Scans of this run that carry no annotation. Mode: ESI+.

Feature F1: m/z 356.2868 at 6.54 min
{"mz_array": [96.0883, 98.0673, 124.0818, 142.0935, 143.0955, 310.2777, 311.2813],
 "intensity_array": [7.8, 3.1, 4.6, 19.4, 3.4, 100.0, 17.5]}

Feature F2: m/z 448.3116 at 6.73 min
{"mz_array": [107.0577, 135.0721, 188.1131, 216.1064, 234.1188, 235.1205, 262.1148, 280.1226, 402.3022, 403.3062, 404.3084, 448.3068],
 "intensity_array": [6.3, 5.2, 6.5, 16.8, 50.1, 5.6, 9.9, 7.1, 100.0, 28.3, 4.3, 14.5]}

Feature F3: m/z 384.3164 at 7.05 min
{"mz_array": [105.0773, 124.1213, 133.0727, 152.1159, 153.1154, 170.1248, 171.1280, 198.1198, 216.1294, 284.2630, 338.3083, 339.3138, 340.3141, 384.3123],
 "intensity_array": [2.5, 9.3, 17.9, 11.5, 2.8, 25.9, 2.8, 13.4, 3.5, 3.3, 100.0, 22.0, 3.8, 9.6]}

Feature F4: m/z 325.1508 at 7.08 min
{"mz_array": [152.0717, 165.0784, 167.0920, 168.0926, 177.0775, 178.0835, 179.0909, 194.0790, 195.0868, 196.0907, 205.0745, 223.0815, 224.0847, 233.0657],
 "intensity_array": [12.3, 17.9, 87.6, 14.3, 66.2, 83.8, 49.8, 25.7, 100.0, 16.7, 90.3, 60.7, 17.3, 28.5]}

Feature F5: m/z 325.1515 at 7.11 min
{"mz_array": [152.0688, 165.0765, 167.0926, 168.0955, 177.0760, 178.0841, 179.0913, 194.0798, 195.0868, 196.0901, 205.0741, 223.0815, 224.0851, 233.0665],
 "intensity_array": [14.1, 21.0, 100.0, 15.5, 32.5, 60.0, 41.0, 18.8, 82.5, 23.8, 74.9, 72.1, 14.0, 28.7]}

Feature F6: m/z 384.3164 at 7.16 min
{"mz_array": [114.0621, 124.1214, 133.0742, 152.1156, 170.1245, 171.1298, 198.1172, 199.1220, 216.1298, 284.2631, 338.3088, 339.3133, 340.3132, 384.3136],
 "intensity_array": [3.1, 10.8, 5.2, 14.0, 32.9, 3.6, 9.5, 2.4, 4.4, 2.9, 100.0, 22.3, 2.8, 21.3]}

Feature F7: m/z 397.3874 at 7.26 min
{"mz_array": [98.0682, 121.1103, 128.0801, 138.1363, 144.0747, 156.0746, 166.1283, 184.1400, 185.1444, 212.1338, 230.1466, 284.2640, 352.3252, 353.3288],
 "intensity_array": [4.4, 2.5, 3.2, 9.7, 4.1, 3.3, 4.3, 35.5, 3.3, 5.7, 3.0, 2.4, 100.0, 22.4]}

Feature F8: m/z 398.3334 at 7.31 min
{"mz_array": [98.0687, 128.0803, 138.1355, 144.0726, 156.0734, 166.1308, 184.1401, 185.1428, 212.1351, 230.1455, 352.3246, 353.3285, 354.3309, 398.3279],
 "intensity_array": [4.6, 3.7, 13.4, 2.3, 3.5, 3.9, 29.0, 3.6, 4.3, 3.6, 100.0, 22.7, 2.8, 10.4]}

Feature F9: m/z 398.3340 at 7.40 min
{"mz_array": [98.0689, 138.1367, 144.0716, 156.0732, 166.1296, 184.1402, 185.1426, 212.1354, 230.1444, 284.2631, 352.3255, 353.3278, 354.3337, 398.3292],
 "intensity_array": [4.6, 12.5, 2.9, 2.9, 4.5, 24.4, 3.3, 5.0, 3.7, 2.5, 100.0, 23.4, 3.0, 11.6]}

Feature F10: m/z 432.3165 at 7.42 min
{"mz_array": [98.0665, 120.0878, 172.1193, 182.1015, 200.1144, 218.1237, 219.1271, 246.1185, 247.1187, 264.1294, 386.3080, 387.3109, 388.3130, 432.3126],
 "intensity_array": [2.0, 3.4, 14.7, 1.8, 13.8, 48.0, 5.7, 8.3, 2.6, 3.2, 100.0, 22.1, 4.0, 8.8]}

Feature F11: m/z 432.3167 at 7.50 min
{"mz_array": [91.0643, 98.0675, 120.0901, 172.1198, 173.1223, 200.1136, 218.1243, 219.1269, 246.1168, 264.1285, 386.3084, 387.3112, 388.3120, 432.3122],
 "intensity_array": [2.2, 1.8, 2.8, 12.5, 2.8, 10.9, 47.9, 5.8, 6.7, 4.9, 100.0, 25.6, 3.5, 9.5]}

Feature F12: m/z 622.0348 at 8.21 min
{"mz_array": [331.9566, 393.9759, 413.9812, 415.9746, 425.2149, 455.9832, 475.9930, 477.9882, 540.0046, 541.0011, 558.0129, 619.4398, 620.4454, 622.0283],
 "intensity_array": [3.2, 5.8, 3.6, 3.0, 2.9, 3.7, 5.8, 7.3, 15.7, 3.6, 5.3, 12.6, 4.8, 100.0]}

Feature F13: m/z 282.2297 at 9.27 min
{"mz_array": [106.0725, 134.1043, 135.1077, 210.1343, 211.1413, 212.1467, 224.1545, 282.2263],
 "intensity_array": [4.6, 72.1, 8.6, 14.5, 18.4, 1.5, 2.4, 100.0]}

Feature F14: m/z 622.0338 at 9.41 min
{"mz_array": [287.9578, 289.9497, 331.9547, 333.9558, 393.9707, 413.9771, 415.9745, 455.9891, 457.9875, 475.9916, 477.9906, 540.0031, 558.0200, 622.0299],
 "intensity_array": [1.8, 1.8, 2.3, 1.9, 5.4, 2.0, 3.0, 4.8, 2.1, 3.5, 5.1, 17.8, 4.2, 100.0]}

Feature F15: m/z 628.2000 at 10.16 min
{"mz_array": [207.0385, 223.0692, 224.0701, 225.0497, 267.0029, 281.0545, 285.0137, 299.0659, 300.0657, 341.0201, 355.0712, 356.0721, 357.0691, 359.0291],
 "intensity_array": [24.7, 56.8, 10.4, 36.4, 32.0, 28.6, 49.0, 41.7, 12.5, 14.0, 100.0, 32.8, 19.3, 20.0]}

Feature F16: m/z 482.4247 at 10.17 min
{"mz_array": [138.1368, 156.0752, 166.1344, 184.1397, 185.1424, 212.1352, 230.1426, 436.4165, 437.4181, 438.4204],
 "intensity_array": [11.8, 6.3, 4.5, 26.3, 6.0, 7.7, 7.3, 100.0, 28.9, 5.4]}

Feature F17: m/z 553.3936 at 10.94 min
{"mz_array": [369.2059, 551.3696, 553.3889],
 "intensity_array": [3.6, 4.6, 100.0]}

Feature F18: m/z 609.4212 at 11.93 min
{"mz_array": [369.2090, 441.2260, 609.4140],
 "intensity_array": [3.5, 2.7, 100.0]}

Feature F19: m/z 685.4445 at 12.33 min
{"mz_array": [496.2712, 497.2740, 552.3284, 609.4098, 685.4403],
 "intensity_array": [2.0, 2.1, 1.8, 2.2, 100.0]}

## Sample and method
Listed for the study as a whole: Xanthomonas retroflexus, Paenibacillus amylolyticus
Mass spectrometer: microTOF LC
Study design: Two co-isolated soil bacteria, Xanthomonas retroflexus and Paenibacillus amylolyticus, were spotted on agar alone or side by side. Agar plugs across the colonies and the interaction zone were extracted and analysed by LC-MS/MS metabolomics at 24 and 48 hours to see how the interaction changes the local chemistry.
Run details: time: 48 h; extract: pooled methanol, butanol and ethyl acetate; medium: 50% tryptic soy agar
Dataset: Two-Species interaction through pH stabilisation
